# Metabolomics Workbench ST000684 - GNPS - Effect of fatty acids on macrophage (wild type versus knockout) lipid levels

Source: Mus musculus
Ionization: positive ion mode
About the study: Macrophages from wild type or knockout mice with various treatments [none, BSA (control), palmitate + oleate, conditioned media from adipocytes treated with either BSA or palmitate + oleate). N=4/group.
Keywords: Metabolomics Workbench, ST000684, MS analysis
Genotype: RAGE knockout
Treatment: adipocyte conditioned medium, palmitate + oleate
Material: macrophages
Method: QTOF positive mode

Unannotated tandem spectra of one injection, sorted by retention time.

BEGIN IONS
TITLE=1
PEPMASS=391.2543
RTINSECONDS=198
57.0728 2
71.0871 3
113.1327 3
149.0229 100
167.0337 14
261.1481 3
279.1596 9
END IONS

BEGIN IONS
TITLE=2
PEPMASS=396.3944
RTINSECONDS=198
59.0623 86
170.0951 2
295.1877 12
338.1782 3
343.1774 3
350.3472 3
355.2463 3
355.2602 13
364.3231 5
378.2319 4
378.3321 8
379.2770 2
379.3205 5
396.3978 100
END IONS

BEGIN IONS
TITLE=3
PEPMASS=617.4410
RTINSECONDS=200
301.1401 100
339.2891 20
600.4946 2
617.4411 47
END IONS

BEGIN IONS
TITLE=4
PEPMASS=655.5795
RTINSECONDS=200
59.0638 2
339.2865 100
377.2952 2
638.3203 3
END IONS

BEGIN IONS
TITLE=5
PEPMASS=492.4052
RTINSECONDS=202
101.1081 4
102.1279 100
149.0233 2
251.0444 6
301.1412 2
307.1104 12
362.1919 3
363.1760 29
391.2853 4
419.2372 17
432.2457 3
457.3458 7
475.2997 48
492.4016 93
END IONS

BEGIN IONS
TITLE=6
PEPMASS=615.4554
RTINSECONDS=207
89.0608 3
133.0841 6
177.1124 3
221.1353 1
265.1668 1
309.2011 1
440.3404 1
468.3813 2
480.7978 2
555.2211 1
598.9345 1
606.9431 14
607.4445 5
615.4540 100
END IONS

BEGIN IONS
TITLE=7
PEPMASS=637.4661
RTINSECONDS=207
89.0602 3
133.0854 5
177.1120 3
221.1385 2
341.3416 2
353.2202 1
359.3738 2
496.4099 2
502.8138 2
577.3318 1
620.4594 1
628.9551 11
629.4572 6
637.4667 100
END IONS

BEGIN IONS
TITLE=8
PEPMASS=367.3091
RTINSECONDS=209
88.0760 2
88.1124 79
89.1156 26
119.0817 2
173.1344 2
280.0968 5
322.3126 7
349.3304 2
367.3088 100
END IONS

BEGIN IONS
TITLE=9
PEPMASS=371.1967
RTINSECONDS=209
59.0625 92
88.1096 10
101.0594 19
111.0440 30
129.0555 55
147.0650 23
147.0768 13
241.1725 9
241.1916 14
259.1897 31
325.3273 23
326.3312 16
354.3374 40
371.2011 100
END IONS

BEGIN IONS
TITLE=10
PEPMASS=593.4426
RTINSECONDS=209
89.0595 5
117.0902 2
133.0859 5
177.1116 5
221.1323 2
265.1591 2
341.3378 3
458.7932 2
459.2912 3
533.2545 2
576.3923 3
584.9243 20
585.4299 9
593.4406 100
END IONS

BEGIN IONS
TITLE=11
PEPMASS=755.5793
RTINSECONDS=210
365.1371 3
365.3015 20
413.2661 100
755.5790 37
END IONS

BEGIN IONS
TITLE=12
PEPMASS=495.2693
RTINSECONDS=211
59.0618 2
301.1367 5
413.2651 100
454.3294 3
477.2369 5
477.4199 3
495.2759 39
END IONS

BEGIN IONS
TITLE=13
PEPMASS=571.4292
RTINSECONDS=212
59.0629 2
89.0598 4
133.0845 5
177.1112 4
221.1386 2
309.1894 1
341.3398 1
385.3663 1
413.2656 6
436.7686 2
554.4097 1
562.9166 20
563.4164 5
571.4296 100
END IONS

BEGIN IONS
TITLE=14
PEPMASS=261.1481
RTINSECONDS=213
98.9754 100
99.9799 34
139.9996 36
141.0038 8
158.9979 27
159.0293 16
160.0029 19
160.0331 20
200.0271 10
222.9111 7
226.1490 9
226.1789 8
227.1944 16
244.1841 15
END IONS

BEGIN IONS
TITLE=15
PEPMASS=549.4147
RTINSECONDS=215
89.0607 4
133.0841 7
177.1132 5
199.1240 2
221.1370 3
317.1055 6
341.3425 2
397.2470 2
406.2498 2
489.2503 13
532.4011 3
540.9077 30
541.4072 8
549.4170 100
END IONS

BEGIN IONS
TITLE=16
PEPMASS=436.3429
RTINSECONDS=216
149.0223 34
167.0340 7
195.1243 3
261.0403 3
279.1562 9
353.2144 2
365.3167 8
377.1218 3
377.1381 2
383.3323 17
391.2840 38
401.3409 16
419.3656 30
436.3419 100
END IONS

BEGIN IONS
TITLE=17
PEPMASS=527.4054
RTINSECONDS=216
59.0612 3
89.0581 4
133.0874 4
177.1121 10
221.1329 2
265.1633 4
385.3555 3
392.7501 3
407.3381 3
509.4125 3
510.3825 4
518.8865 21
519.3835 5
527.4046 100
END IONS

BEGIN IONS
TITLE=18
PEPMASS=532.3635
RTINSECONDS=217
59.0627 12
254.2494 3
341.3237 4
381.3017 6
455.3571 3
472.2515 13
483.3794 4
497.3641 7
497.3755 6
514.3878 4
515.2620 4
515.3790 3
515.4100 6
532.3652 100
END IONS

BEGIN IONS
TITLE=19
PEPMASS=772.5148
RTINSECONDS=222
184.0729 9
364.2686 4
373.2414 4
391.2342 4
413.2523 4
414.2641 4
494.3650 4
532.2629 5
613.4807 9
631.4800 6
754.4951 14
754.5256 14
754.5542 4
772.5156 100
END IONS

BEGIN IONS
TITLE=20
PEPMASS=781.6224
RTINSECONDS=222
184.0782 6
381.3014 100
391.3195 24
397.2865 5
413.2639 37
413.2871 5
423.3139 7
503.4138 2
503.4550 6
721.3637 5
763.4828 4
763.5131 6
END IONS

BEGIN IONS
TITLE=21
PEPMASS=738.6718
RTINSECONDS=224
184.0709 3
337.3328 3
338.3367 5
348.3282 7
383.3347 4
401.3415 100
482.3105 3
597.4901 3
623.4990 15
680.4704 5
720.4715 3
721.4670 3
721.5168 3
738.6617 10
END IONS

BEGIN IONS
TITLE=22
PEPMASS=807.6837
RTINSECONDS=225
184.0757 1
407.3458 44
417.3380 2
417.3647 2
425.3701 1
687.4100 1
687.4473 1
807.6830 100
END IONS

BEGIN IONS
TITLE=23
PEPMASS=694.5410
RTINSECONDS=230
579.5323 100
694.5374 29
END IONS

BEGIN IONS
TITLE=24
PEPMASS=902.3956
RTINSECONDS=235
649.2120 4
689.2430 5
767.2892 12
807.3210 9
885.3671 100
886.3682 7
887.3264 3
902.3936 11
END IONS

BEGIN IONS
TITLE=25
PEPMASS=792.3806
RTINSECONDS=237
184.0721 3
607.5632 4
657.2722 9
697.3113 8
775.3491 100
792.3759 15
END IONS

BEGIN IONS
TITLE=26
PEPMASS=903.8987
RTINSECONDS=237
690.2488 2
768.2943 6
769.2974 7
808.3262 4
809.3285 6
885.3703 9
886.3716 52
887.3740 100
888.3765 7
903.9025 3
END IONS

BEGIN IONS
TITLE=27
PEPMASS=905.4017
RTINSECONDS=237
769.2985 3
770.3014 4
810.3321 4
885.3689 12
886.3732 13
887.3760 7
888.3779 100
905.3982 14
END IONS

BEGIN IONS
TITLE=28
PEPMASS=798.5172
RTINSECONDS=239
149.0228 19
167.0327 7
184.0725 2
261.1494 3
279.1601 10
391.2853 100
408.3123 4
639.4915 4
780.5270 6
END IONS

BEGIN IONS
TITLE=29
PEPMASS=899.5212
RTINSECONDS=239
879.4885 5
881.5429 4
885.3511 5
885.3873 19
888.3658 4
890.3460 6
891.3147 9
891.3527 31
891.3821 100
892.3420 12
892.3780 45
892.4057 17
END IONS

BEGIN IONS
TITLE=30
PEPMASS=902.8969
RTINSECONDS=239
649.2114 4
650.2162 3
689.2433 5
690.2474 4
767.2900 10
768.2921 11
807.3225 8
808.3243 10
885.3664 86
886.3699 100
887.3679 9
888.3196 3
888.7730 14
902.8969 5
END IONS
